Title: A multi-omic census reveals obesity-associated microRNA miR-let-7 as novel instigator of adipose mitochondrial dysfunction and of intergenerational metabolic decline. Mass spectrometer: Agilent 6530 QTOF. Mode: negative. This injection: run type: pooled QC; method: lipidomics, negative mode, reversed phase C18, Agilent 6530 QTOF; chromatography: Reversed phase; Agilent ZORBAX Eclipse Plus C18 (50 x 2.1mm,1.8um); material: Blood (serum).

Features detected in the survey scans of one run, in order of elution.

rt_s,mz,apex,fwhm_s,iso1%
372,906.629,2.0e3,6,56
372,217.121,2.0e3,39,-
372,353.210,1.3e3,19,-
372,772.586,2.6e3,8,53
372,822.584,2.2e3,10,53
372,155.001,2.1e3,30,-
372,876.619,2.1e3,8,63
372,595.539,2.0e3,9,-
372,1086.616,1.8e3,11,-
372,1174.634,1.4e3,13,64
372,155.028,1.1e3,4,-
373,1092.631,2.6e3,11,76
373,1004.612,2.4e3,10,58
373,365.032,1.2e3,59,-
373,1634.228,1.1e3,6,90
373,900.603,1.7e3,13,53
373,1168.616,1.5e3,12,-
373,212.100,1.4e3,17,-
373,828.650,1.1e3,8,-
374,830.630,2.1e3,9,-
374,283.035,1.9e3,7,-
374,225.006,1.8e3,2,-
374,171.133,1.5e3,6,-
374,1087.617,1.2e3,11,-
375,969.610,3.3e3,6,66
375,951.673,3.2e3,9,-
375,769.560,2.4e3,7,37
375,234.976,1.4e3,38,-
375,850.595,1.3e3,6,-
375,172.030,1.2e3,5,-
375,1169.619,1.1e3,11,-
375,223.139,1.9e3,9,-
375,830.624,1.8e3,8,-
375,1034.654,1.7e3,6,54
376,269.092,2.1e3,18,-
376,1033.674,1.3e3,8,-
376,321.000,1.2e3,8,-
376,253.032,2.0e3,26,-
376,879.631,1.6e3,8,-
376,284.268,1.5e3,7,-
377,291.199,2.1e3,5,-
377,269.246,1.8e3,31,27
377,463.375,1.7e3,18,29
377,225.010,2.0e3,5,-
377,195.084,1.7e3,21,-
377,880.639,1.5e3,16,53
377,456.995,1.2e3,23,-
378,878.628,2.4e3,9,-
378,101.003,2.2e3,8,-
378,1034.642,1.5e3,4,-
378,800.623,1.4e3,8,58
379,836.623,1.4e3,8,60
379,363.249,1.3e3,43,-
379,563.442,1.1e3,10,-
380,197.050,2.6e3,91,-
380,155.029,1.4e3,3,-
380,667.514,1.2e3,14,-
381,422.131,2.4e3,16,-
381,269.089,2.1e3,39,-
381,824.646,1.7e3,4,58
381,284.267,1.2e3,19,-
381,291.158,2.4e3,4,-
382,291.199,2.9e3,38,-
382,335.034,1.8e3,52,-
382,786.645,1.8e3,7,-
382,247.171,1.1e3,7,-
382,1085.722,2.6e3,6,79
382,808.547,2.3e3,7,-
382,219.006,1.5e3,28,-
382,822.628,1.3e3,3,-
382,203.027,1.3e3,10,-
383,481.425,2.2e3,13,-
383,939.670,1.7e3,8,-
383,415.305,1.6e3,153,-
383,938.556,2.8e3,7,68
384,1020.554,2.6e3,6,49
384,826.627,2.1e3,5,65
384,809.550,1.2e3,3,-
385,886.548,1.3e3,4,62
385,221.002,1.2e3,9,-
385,884.639,1.2e3,18,63
385,363.252,1.2e3,6,-
385,822.638,1.1e3,2,-
385,1037.639,1.1e3,6,-
385,862.635,1.9e3,15,-
385,900.670,1.6e3,5,58
385,820.613,1.1e3,5,-
386,914.557,2.5e3,7,-
386,997.554,1.4e3,5,-
386,311.170,1.2e3,5,-
386,810.563,2.6e3,7,54
386,892.590,1.3e3,7,-
386,531.444,1.3e3,5,-
387,309.176,2.3e3,26,-
387,996.555,2.0e3,8,57
387,101.002,1.8e3,14,-
387,283.033,1.8e3,6,-
387,812.652,1.2e3,5,-
387,626.568,2.2e3,10,45
387,225.012,1.3e3,6,-
